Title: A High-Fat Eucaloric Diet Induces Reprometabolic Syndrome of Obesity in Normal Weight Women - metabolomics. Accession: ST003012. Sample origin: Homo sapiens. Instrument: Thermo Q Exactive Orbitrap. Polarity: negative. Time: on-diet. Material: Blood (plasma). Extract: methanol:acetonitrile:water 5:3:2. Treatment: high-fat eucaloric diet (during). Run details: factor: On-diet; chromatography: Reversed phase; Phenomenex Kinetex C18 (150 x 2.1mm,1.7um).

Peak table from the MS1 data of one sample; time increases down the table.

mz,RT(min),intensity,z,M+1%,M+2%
890.465,2.98,1.5e5,-,-,-
768.547,2.98,1.5e5,-,-,-
284.127,2.98,1.3e5,-,-,-
244.084,2.98,1.2e5,-,-,-
65.060,2.98,1.2e5,-,-,-
417.341,2.98,1.1e5,-,-,-
238.093,2.98,9.9e4,-,-,-
337.237,2.98,9.8e4,-,-,-
84.021,2.98,9.2e4,-,-,-
280.096,2.98,8.9e4,-,-,-
262.085,2.98,8.7e4,-,-,-
139.069,2.98,8.0e4,-,-,-
304.132,2.98,7.1e4,-,-,-
200.077,2.98,7.1e4,-,-,-
234.099,2.98,6.2e4,-,-,-
539.432,2.98,1.2e5,-,-,-
315.254,2.98,1.1e5,-,-,-
269.116,2.99,1.5e5,-,-,-
136.070,2.99,1.0e5,-,-,-
211.081,2.99,9.4e4,-,-,-
285.111,2.99,8.4e4,-,-,-
537.489,3.00,3.1e5,1,35,-
121.028,3.00,2.8e5,-,-,-
271.132,3.00,7.1e4,-,-,-
121.028,3.01,3.7e5,-,-,-
116.923,3.01,3.6e5,-,-,-
70.312,3.01,1.9e5,-,-,-
367.262,3.01,1.6e5,-,-,-
84.019,3.01,1.6e5,-,-,-
193.072,3.01,1.5e5,-,-,-
67.950,3.01,1.3e5,-,-,-
317.226,3.01,1.1e5,-,-,-
128.024,3.01,7.8e4,-,-,-
126.066,3.01,7.5e4,-,-,-
349.236,3.02,3.4e5,-,-,-
242.176,3.02,3.0e5,-,-,-
162.086,3.02,1.2e5,-,-,-
363.252,3.02,1.0e5,-,-,-
220.084,3.02,9.5e4,-,-,-
379.297,3.02,8.6e4,-,-,-
267.137,3.02,6.7e4,-,-,-
224.094,3.02,3.8e5,-,-,-
214.109,3.02,3.6e5,-,-,-
242.116,3.02,3.5e5,-,-,-
228.089,3.02,3.3e5,-,-,-
134.054,3.02,3.0e5,-,-,-
226.110,3.02,3.0e5,-,-,-
255.100,3.02,2.9e5,-,-,-
202.109,3.02,2.7e5,-,-,-
230.105,3.02,2.5e5,-,-,-
160.070,3.02,2.2e5,-,-,-
265.121,3.02,2.1e5,-,-,-
307.143,3.02,2.0e5,-,-,-
199.081,3.02,2.0e5,-,-,-
164.065,3.02,2.0e5,-,-,-
203.104,3.02,1.8e5,-,-,-
292.132,3.02,1.8e5,-,-,-
137.082,3.02,1.7e5,-,-,-
245.116,3.02,1.6e5,-,-,-
268.096,3.02,1.5e5,-,-,-
122.054,3.02,1.5e5,-,-,-
213.078,3.02,1.5e5,-,-,-
217.084,3.02,1.4e5,-,-,-
259.095,3.02,1.4e5,-,-,-
296.127,3.02,1.3e5,-,-,-
228.108,3.02,1.1e5,-,-,-
246.100,3.02,1.1e5,-,-,-
309.122,3.02,1.0e5,-,-,-
344.138,3.02,1.0e5,-,-,-
258.100,3.02,9.8e4,-,-,-
178.081,3.02,7.2e4,-,-,-
66.016,3.02,6.1e4,-,-,-
124.058,3.03,8.3e4,-,-,-
106.048,3.03,8.1e4,-,-,-
891.468,3.03,7.7e4,-,-,-
231.089,3.03,7.0e4,-,-,-
129.054,3.03,6.8e4,-,-,-
75.007,3.04,9.1e4,-,-,-
688.582,3.04,8.0e4,-,-,-
94.040,3.05,3.7e5,-,-,-
197.083,3.05,3.2e5,-,-,-
253.121,3.05,3.0e5,-,-,-
179.057,3.05,2.9e5,-,-,-
187.098,3.05,2.9e5,-,-,-
115.029,3.05,2.8e5,-,-,-
122.071,3.05,2.7e5,-,-,-
218.104,3.05,2.5e5,-,-,-
229.121,3.05,2.3e5,-,-,-
231.100,3.05,1.9e5,-,-,-
270.111,3.05,1.7e5,-,-,-
263.105,3.05,1.7e5,-,-,-
253.084,3.05,1.7e5,-,-,-
306.123,3.05,1.6e5,-,-,-
232.084,3.05,1.5e5,-,-,-
256.095,3.05,1.5e5,-,-,-
217.073,3.05,1.2e5,-,-,-
87.839,3.05,1.2e5,-,-,-
151.070,3.05,1.1e5,-,-,-
273.111,3.05,1.0e5,-,-,-
323.138,3.05,1.0e5,-,-,-
189.097,3.05,1.0e5,-,-,-
331.143,3.05,9.8e4,-,-,-
206.068,3.05,9.5e4,-,-,-
294.111,3.05,9.3e4,-,-,-
113.071,3.05,8.9e4,-,-,-
244.120,3.05,8.6e4,-,-,-
271.095,3.05,8.4e4,-,-,-
297.122,3.05,8.0e4,-,-,-
139.014,3.05,7.9e4,-,-,-
80.000,3.05,7.9e4,-,-,-
241.084,3.05,2.6e5,-,-,-
265.148,3.05,2.5e5,-,-,-
776.552,3.05,1.4e5,-,-,-
312.172,3.05,1.3e5,-,-,-
192.088,3.05,1.0e5,-,-,-
204.052,3.06,9.8e4,-,-,-
101.034,3.08,6.3e4,-,-,-
534.409,3.09,1.7e5,-,-,-
375.269,3.09,9.9e4,-,-,-
161.913,3.09,7.3e4,-,-,-
180.033,3.10,1.8e5,-,-,-
326.188,3.10,1.4e5,-,-,-
719.467,3.10,1.2e5,-,-,-
593.373,3.10,9.6e4,-,-,-
701.595,3.10,8.4e4,-,-,-
341.270,3.10,7.5e4,-,-,-
285.111,3.10,7.1e4,-,-,-
803.564,3.10,6.6e4,-,-,-
473.386,3.10,5.4e4,-,-,-
148.034,3.11,8.0e4,-,-,-
124.998,3.11,7.7e4,-,-,-
126.066,3.11,5.7e4,-,-,-
340.204,3.11,8.4e4,-,-,-
117.931,3.11,7.2e4,-,-,-
248.080,3.11,6.3e4,-,-,-
115.039,3.12,6.3e4,-,-,-
334.154,3.12,9.2e4,-,-,-
175.081,3.13,9.0e4,-,-,-
534.355,3.13,7.4e4,-,-,-
270.252,3.13,9.6e4,-,-,-
140.939,3.14,1.1e5,-,-,-
175.073,3.14,8.4e4,-,-,-
236.069,3.14,8.0e4,-,-,-
242.080,3.14,6.6e4,-,-,-
331.143,3.14,6.1e4,-,-,-
203.076,3.14,5.7e4,-,-,-
100.039,3.15,1.6e5,-,-,-
154.025,3.15,8.9e4,-,-,-
116.934,3.15,6.9e4,-,-,-
240.108,3.15,5.7e4,-,-,-
793.550,3.16,7.3e4,-,-,-
323.138,3.16,5.9e4,-,-,-
189.089,3.17,2.1e5,-,-,-
425.364,3.17,1.0e5,-,-,-
149.035,3.17,9.8e4,-,-,-
116.893,3.17,9.3e4,-,-,-
150.049,3.17,7.2e4,-,-,-
67.029,3.17,3.5e5,-,-,-
80.000,3.17,2.7e5,-,-,-
107.011,3.17,2.2e5,-,-,-
184.026,3.17,1.4e5,-,-,-
157.015,3.17,1.3e5,-,-,-
96.019,3.17,1.2e5,-,-,-
84.021,3.17,1.0e5,-,-,-
202.037,3.17,1.0e5,-,-,-
110.023,3.17,8.7e4,-,-,-
109.022,3.17,8.4e4,-,-,-
225.053,3.17,8.1e4,-,-,-
688.582,3.17,6.8e4,-,-,-
167.057,3.17,6.2e4,-,-,-
147.038,3.17,5.8e4,-,-,-
176.065,3.18,7.4e4,-,-,-
99.990,3.18,7.1e4,-,-,-
148.034,3.19,7.7e4,-,-,-
96.044,3.19,7.9e4,-,-,-
139.025,3.19,6.4e4,-,-,-
106.036,3.20,3.1e5,-,-,-
611.330,3.20,6.2e4,-,-,-
187.037,3.20,1.3e5,-,-,-
76.986,3.20,8.8e4,-,-,-
135.944,3.21,1.8e5,-,-,-
162.049,3.21,6.4e4,-,-,-
141.016,3.21,6.0e4,-,-,-
217.854,3.21,5.9e4,-,-,-
110.023,3.21,8.5e4,-,-,-
151.070,3.21,7.4e4,-,-,-
66.016,3.21,7.4e4,-,-,-
83.026,3.21,6.8e4,-,-,-
258.100,3.21,6.7e4,-,-,-
117.932,3.21,6.0e4,-,-,-
239.078,3.23,8.3e4,-,-,-
246.100,3.23,6.8e4,-,-,-
295.264,3.24,1.1e5,-,-,-
593.374,3.24,7.9e4,-,-,-
157.015,3.25,1.9e5,-,-,-
103.016,3.25,1.9e5,-,-,-
184.026,3.25,1.7e5,-,-,-
160.014,3.25,9.7e4,-,-,-
129.019,3.25,8.8e4,-,-,-
189.097,3.25,7.9e4,-,-,-
92.013,3.25,7.5e4,-,-,-
224.058,3.25,6.6e4,-,-,-
106.050,3.26,8.9e4,-,-,-
175.081,3.26,7.0e4,-,-,-
217.120,3.26,6.6e4,-,-,-
149.035,3.26,7.5e4,-,-,-
117.931,3.26,7.2e4,-,-,-
719.466,3.27,6.5e4,-,-,-
308.127,3.27,5.6e4,-,-,-
242.080,3.28,6.9e4,-,-,-
308.138,3.28,6.7e4,-,-,-
116.923,3.29,2.8e5,-,-,-
835.537,3.29,1.2e5,-,-,-
116.962,3.29,7.6e4,-,-,-
117.931,3.29,7.2e4,-,-,-
282.147,3.29,6.4e4,-,-,-
167.056,3.29,7.4e4,-,-,-
159.041,3.30,7.8e4,-,-,-
295.106,3.30,7.1e4,-,-,-
176.065,3.30,6.4e4,-,-,-
174.030,3.30,5.4e4,-,-,-
245.079,3.30,5.4e4,-,-,-
136.890,3.30,7.4e4,-,-,-
116.924,3.33,2.9e5,-,-,-
317.127,3.33,1.6e5,-,-,-
192.088,3.33,7.5e4,-,-,-
131.011,3.33,6.5e4,-,-,-
321.158,3.33,6.3e4,-,-,-
174.933,3.33,6.0e4,-,-,-
176.021,3.33,6.3e4,-,-,-
183.030,3.35,6.6e4,-,-,-
835.536,3.35,1.2e5,-,-,-
197.065,3.35,9.0e4,-,-,-
295.106,3.35,6.5e4,-,-,-
228.108,3.36,1.2e5,-,-,-
189.097,3.36,8.6e4,-,-,-
253.096,3.37,2.2e5,-,-,-
267.112,3.37,2.2e5,-,-,-
195.067,3.37,2.0e5,-,-,-
265.096,3.37,1.7e5,-,-,-
320.138,3.37,1.6e5,-,-,-
306.122,3.37,1.4e5,-,-,-
318.122,3.37,1.4e5,-,-,-
346.154,3.37,1.3e5,-,-,-
253.104,3.37,1.3e5,-,-,-
236.094,3.37,1.3e5,-,-,-
330.122,3.37,1.2e5,-,-,-
294.123,3.37,1.1e5,-,-,-
359.149,3.37,1.0e5,-,-,-
280.096,3.37,1.0e5,-,-,-
269.127,3.37,9.9e4,-,-,-
238.110,3.37,9.8e4,-,-,-
373.164,3.37,9.8e4,-,-,-
256.132,3.37,9.4e4,-,-,-
308.127,3.37,9.1e4,-,-,-
308.138,3.37,8.9e4,-,-,-
244.084,3.37,8.7e4,-,-,-
261.089,3.37,8.1e4,-,-,-
347.149,3.37,7.2e4,-,-,-
140.985,3.37,7.2e4,-,-,-
117.931,3.37,6.0e4,-,-,-
159.999,3.37,2.2e5,-,-,-
131.009,3.37,2.0e5,-,-,-
277.096,3.37,1.6e5,-,-,-
76.986,3.37,6.0e4,-,-,-
180.033,3.38,1.2e5,-,-,-
175.081,3.38,8.1e4,-,-,-
267.120,3.39,7.8e4,-,-,-
278.116,3.39,3.1e5,-,-,-
187.081,3.39,3.1e5,-,-,-
293.127,3.39,3.0e5,-,-,-
250.085,3.39,2.8e5,-,-,-
276.100,3.39,2.2e5,-,-,-
280.132,3.39,2.0e5,-,-,-
106.069,3.39,1.8e5,-,-,-
307.143,3.39,1.8e5,-,-,-
151.050,3.39,1.7e5,-,-,-
303.112,3.39,1.7e5,-,-,-
290.116,3.39,1.7e5,-,-,-
319.143,3.39,1.6e5,-,-,-
92.032,3.39,1.3e5,-,-,-
106.010,3.39,1.2e5,-,-,-
163.098,3.39,9.8e4,-,-,-
345.133,3.39,9.7e4,-,-,-
309.122,3.39,9.4e4,-,-,-
294.111,3.39,9.4e4,-,-,-
289.096,3.39,9.3e4,-,-,-
240.108,3.39,9.0e4,-,-,-
228.108,3.39,8.7e4,-,-,-
294.147,3.39,8.2e4,-,-,-
219.088,3.39,7.9e4,-,-,-
321.158,3.39,7.7e4,-,-,-
147.055,3.39,7.3e4,-,-,-
148.087,3.39,6.8e4,-,-,-
288.101,3.39,6.7e4,-,-,-
158.054,3.40,3.2e5,-,-,-
305.127,3.40,3.1e5,-,-,-
214.084,3.40,3.0e5,-,-,-
291.112,3.40,2.9e5,-,-,-
268.132,3.40,2.3e5,-,-,-
249.089,3.40,2.2e5,-,-,-
332.138,3.40,1.9e5,-,-,-
281.127,3.40,1.7e5,-,-,-
112.014,3.40,1.5e5,-,-,-
344.138,3.40,1.3e5,-,-,-
295.143,3.40,1.2e5,-,-,-
267.100,3.40,1.2e5,-,-,-
334.154,3.40,1.1e5,-,-,-
176.021,3.40,1.0e5,-,-,-
165.004,3.40,9.0e4,-,-,-
304.107,3.40,8.7e4,-,-,-
321.122,3.40,7.6e4,-,-,-
323.138,3.40,7.5e4,-,-,-
292.107,3.40,7.4e4,-,-,-
315.112,3.40,7.0e4,-,-,-
231.064,3.40,6.4e4,-,-,-
85.003,3.41,3.2e5,-,-,-
167.020,3.41,2.5e5,-,-,-
181.036,3.42,9.6e4,-,-,-
215.032,3.42,8.4e4,-,-,-
103.016,3.44,3.4e5,-,-,-
79.029,3.44,3.0e5,-,-,-
157.015,3.44,2.9e5,-,-,-
114.008,3.44,2.8e5,-,-,-
128.012,3.44,1.9e5,-,-,-
131.011,3.44,1.8e5,-,-,-
79.016,3.44,1.7e5,-,-,-
107.995,3.44,1.3e5,-,-,-
129.031,3.44,1.3e5,-,-,-
169.015,3.44,1.3e5,-,-,-
207.042,3.44,1.2e5,-,-,-
132.007,3.44,1.0e5,-,-,-
156.038,3.44,1.0e5,-,-,-
201.041,3.44,9.7e4,-,-,-
174.030,3.44,9.3e4,-,-,-
105.032,3.44,8.8e4,-,-,-
224.058,3.44,8.7e4,-,-,-
149.035,3.44,8.4e4,-,-,-
200.021,3.44,8.1e4,-,-,-
80.000,3.45,3.0e5,-,-,-
203.068,3.45,1.2e5,-,-,-
123.006,3.45,1.1e5,-,-,-
211.037,3.45,1.0e5,-,-,-
312.172,3.45,7.2e4,-,-,-
152.082,3.45,6.3e4,-,-,-
188.021,3.46,9.9e4,-,-,-
137.009,3.46,8.7e4,-,-,-
248.069,3.46,6.9e4,-,-,-
209.083,3.46,6.6e4,-,-,-
206.068,3.46,7.0e4,-,-,-
256.132,3.46,6.4e4,-,-,-
173.065,3.47,2.6e5,-,-,-
226.073,3.47,1.5e5,-,-,-
176.065,3.47,6.9e4,-,-,-
197.066,3.47,5.8e4,-,-,-
180.033,3.47,1.1e5,-,-,-
266.080,3.47,8.5e4,-,-,-
613.560,3.48,2.8e5,1,50,-
379.252,3.48,1.9e5,-,-,-
567.536,3.48,1.7e5,-,-,-
190.061,3.48,8.1e4,-,-,-
162.086,3.48,7.7e4,-,-,-
244.084,3.48,7.7e4,-,-,-
242.080,3.48,7.6e4,-,-,-
129.032,3.49,1.1e5,-,-,-
104.011,3.49,9.1e4,-,-,-
112.003,3.49,6.8e4,-,-,-
140.939,3.50,9.0e4,-,-,-
309.280,3.51,2.2e5,-,-,-
173.033,3.52,6.5e4,-,-,-
221.058,3.52,1.9e5,-,-,-
203.057,3.52,1.4e5,-,-,-
129.031,3.52,1.3e5,-,-,-
196.026,3.52,1.3e5,-,-,-
224.057,3.52,1.2e5,-,-,-
223.037,3.52,9.5e4,-,-,-
159.041,3.52,9.1e4,-,-,-
105.032,3.52,9.1e4,-,-,-
144.039,3.52,9.0e4,-,-,-
240.064,3.52,8.6e4,-,-,-
178.025,3.52,7.2e4,-,-,-
94.011,3.53,9.8e4,-,-,-
100.022,3.53,7.7e4,-,-,-
174.049,3.53,7.2e4,-,-,-
174.030,3.54,1.5e5,-,-,-
158.059,3.54,8.5e4,-,-,-
199.062,3.54,1.6e5,-,-,-
164.057,3.54,1.5e5,-,-,-
125.009,3.54,1.1e5,-,-,-
162.049,3.54,1.1e5,-,-,-
252.064,3.54,1.0e5,-,-,-
192.016,3.54,9.3e4,-,-,-
105.008,3.54,9.2e4,-,-,-
200.077,3.55,9.7e4,-,-,-
330.122,3.55,9.5e4,-,-,-
284.127,3.55,8.6e4,-,-,-
346.154,3.55,8.6e4,-,-,-
237.053,3.55,7.9e4,-,-,-
222.053,3.55,7.8e4,-,-,-
160.087,3.55,7.7e4,-,-,-
